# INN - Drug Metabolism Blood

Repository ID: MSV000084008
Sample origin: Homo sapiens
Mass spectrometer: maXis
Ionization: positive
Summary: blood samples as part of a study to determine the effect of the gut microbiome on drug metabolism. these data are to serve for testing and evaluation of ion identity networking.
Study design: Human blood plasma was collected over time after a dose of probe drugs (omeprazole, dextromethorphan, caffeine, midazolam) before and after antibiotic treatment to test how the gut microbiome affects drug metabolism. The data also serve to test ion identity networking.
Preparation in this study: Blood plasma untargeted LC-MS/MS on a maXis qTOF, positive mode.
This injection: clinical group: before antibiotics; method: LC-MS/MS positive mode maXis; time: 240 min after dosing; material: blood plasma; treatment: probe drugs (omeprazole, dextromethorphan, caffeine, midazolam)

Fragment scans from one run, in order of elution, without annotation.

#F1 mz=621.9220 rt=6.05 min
227.9242 | 53
269.9372 | 42
287.9514 | 44
291.9450 | 49
331.9515 | 71
339.2538 | 314
340.2564 | 62
353.9567 | 42
391.9715 | 42
393.9692 | 83
413.9764 | 54
455.9847 | 55
476.0012 | 61
477.9887 | 106
540.0060 | 364
558.0146 | 123
618.4767 | 48
619.4909 | 999

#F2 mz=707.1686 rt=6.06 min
169.0570 | 13
169.8029 | 14
208.0317 | 15
223.0651 | 78
224.0624 | 12
232.2533 | 13
266.9970 | 12
281.0520 | 18
283.0468 | 16
287.1613 | 15
343.0254 | 14
355.0724 | 31
356.0803 | 29
357.0735 | 16
358.0668 | 18
371.0371 | 12
371.1094 | 34
372.1078 | 19
373.0954 | 29
374.1022 | 30
429.0880 | 18
431.0916 | 18
445.1289 | 23
446.1126 | 12
447.1262 | 26
480.0141 | 13
482.9192 | 11
487.4794 | 13
525.0737 | 13
558.3247 | 12
603.9816 | 14
645.4250 | 20
702.6538 | 13
704.3627 | 14
705.5549 | 16
707.1683 | 999

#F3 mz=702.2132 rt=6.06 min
150.0402 | 98
169.0623 | 115
198.8763 | 95
222.0305 | 113
223.0652 | 713
224.0649 | 105
267.0012 | 262
281.0495 | 419
282.0583 | 132
285.0152 | 105
297.0862 | 130
299.0673 | 220
316.1029 | 110
326.9655 | 98
355.0711 | 999
355.3732 | 95
356.0719 | 480
357.0651 | 201
359.0309 | 176
368.0111 | 159
371.1042 | 568
372.1036 | 514
372.9989 | 88
373.1090 | 242
429.0886 | 438
430.0963 | 228
431.1003 | 174
445.1242 | 274
446.1216 | 198
447.1048 | 120
559.5168 | 95
618.4120 | 125
648.3488 | 93
663.4453 | 242
664.4499 | 220
677.4427 | 120

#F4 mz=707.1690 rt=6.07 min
142.9308 | 28
173.1349 | 20
209.0243 | 19
223.0674 | 53
224.0636 | 18
281.0537 | 25
293.9198 | 19
299.0751 | 29
335.7275 | 17
347.8414 | 18
355.0745 | 63
356.0719 | 55
357.0686 | 52
357.1008 | 19
357.9289 | 20
358.0633 | 18
373.0887 | 22
374.0860 | 21
405.0367 | 19
430.0829 | 22
432.0788 | 19
447.1255 | 46
485.1821 | 20
530.2759 | 19
541.1978 | 24
555.7366 | 21
592.4918 | 18
617.4026 | 18
626.3445 | 19
632.3917 | 24
637.0032 | 18
646.4277 | 32
675.3773 | 17
703.4102 | 18
704.5607 | 23
707.1688 | 999

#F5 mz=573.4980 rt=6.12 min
81.0300 | 86
81.0664 | 62
97.0997 | 102
149.1232 | 82
228.0743 | 66
240.0910 | 58
267.1146 | 60
269.1611 | 66
275.9634 | 77
319.2580 | 66
327.2346 | 51
335.2285 | 66
342.7811 | 53
366.2181 | 73
369.7426 | 58
381.3190 | 62
435.3496 | 66
456.3723 | 75
466.2658 | 77
484.6599 | 62
484.9957 | 58
511.7731 | 82
521.4379 | 66
527.2452 | 62
527.3597 | 66
535.1517 | 55
538.8524 | 75
541.4113 | 64
555.3591 | 62
555.4354 | 49
559.5015 | 55
570.4442 | 49
571.2493 | 71
571.3041 | 91
571.4350 | 122
573.5016 | 999

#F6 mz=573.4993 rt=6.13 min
139.1030 | 147
147.1135 | 51
205.1982 | 93
215.8865 | 57
268.2141 | 93
281.2325 | 102
300.1426 | 102
311.1328 | 93
342.8024 | 109
343.7750 | 99
383.2941 | 51
415.3333 | 93
428.7296 | 89
449.3765 | 80
505.1982 | 86
537.8185 | 64
550.2618 | 57
571.3275 | 70
571.3632 | 124
571.4730 | 83
573.4959 | 999

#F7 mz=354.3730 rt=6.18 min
135.1168 | 122
158.1563 | 101
163.0901 | 86
167.0830 | 83
186.1948 | 83
226.9504 | 59
230.1367 | 89
284.2969 | 137
296.1519 | 89
327.1664 | 92
335.7723 | 71
351.8506 | 101
352.3102 | 56
352.3394 | 56
354.3765 | 999

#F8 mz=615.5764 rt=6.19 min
80.9442 | 105
133.1007 | 97
186.9829 | 84
190.9042 | 131
222.0302 | 105
232.9218 | 79
252.8811 | 84
276.8824 | 79
278.8094 | 92
281.8535 | 71
290.8251 | 60
308.8692 | 66
332.9961 | 50
337.2320 | 60
344.7721 | 60
360.7686 | 66
386.9917 | 87
391.7766 | 105
442.0983 | 71
455.1295 | 73
471.3189 | 97
477.7136 | 66
481.0215 | 73
485.3711 | 60
515.3380 | 84
538.3326 | 63
554.3413 | 60
558.0257 | 76
559.5222 | 157
560.5220 | 178
561.4407 | 81
571.3994 | 79
579.1111 | 102
613.4916 | 58
614.0483 | 52
615.5792 | 999

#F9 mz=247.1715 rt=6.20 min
80.9448 | 125
90.9754 | 53
124.0868 | 999
125.0877 | 140
148.0895 | 100
165.1160 | 116
189.1137 | 70
206.1413 | 68
247.1691 | 163

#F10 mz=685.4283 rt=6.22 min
161.9818 | 90
167.0532 | 84
216.9233 | 71
275.0081 | 93
281.8481 | 141
285.8188 | 87
307.1575 | 100
348.9300 | 90
358.7675 | 90
373.9922 | 90
421.2510 | 103
428.2495 | 103
429.7481 | 84
430.3913 | 90
434.7273 | 80
451.9383 | 58
453.7574 | 96
459.3071 | 58
479.9308 | 103
517.0569 | 80
520.8791 | 103
525.4086 | 87
537.1335 | 87
544.0093 | 96
545.6158 | 84
547.3954 | 96
559.5120 | 164
574.8392 | 67
622.6636 | 93
643.1875 | 64
643.5799 | 122
649.3974 | 154
653.2390 | 106
653.9146 | 67
673.8899 | 122
685.4337 | 999

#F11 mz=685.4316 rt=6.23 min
80.9438 | 85
118.9717 | 44
123.0418 | 64
147.0058 | 66
184.8887 | 64
210.8941 | 64
231.0673 | 45
284.8178 | 56
307.0986 | 56
336.8892 | 50
343.2280 | 56
347.8578 | 56
387.8629 | 63
393.1923 | 38
400.7372 | 44
451.9437 | 44
458.4128 | 40
485.0947 | 49
503.6668 | 45
506.4176 | 42
535.7528 | 42
563.4984 | 45
576.2689 | 40
576.5832 | 52
613.9976 | 44
619.5208 | 47
625.5438 | 47
643.3637 | 57
648.4928 | 75
652.4358 | 50
669.4990 | 52
682.0911 | 56
682.4017 | 42
683.1658 | 50
683.4191 | 99
685.4415 | 999

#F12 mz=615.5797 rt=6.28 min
140.0648 | 97
164.9553 | 110
186.9608 | 75
229.9370 | 84
258.8590 | 101
276.8120 | 84
279.0186 | 114
285.0671 | 75
295.1087 | 71
304.9375 | 62
313.0146 | 114
317.1898 | 84
337.2378 | 71
339.2305 | 91
341.2073 | 107
342.7727 | 78
366.2798 | 84
370.0888 | 104
393.9740 | 97
432.9683 | 52
502.6040 | 68
552.7571 | 101
559.5223 | 126
577.3163 | 71
598.4575 | 114
605.8987 | 94
612.1692 | 52
612.3660 | 165
615.5852 | 999
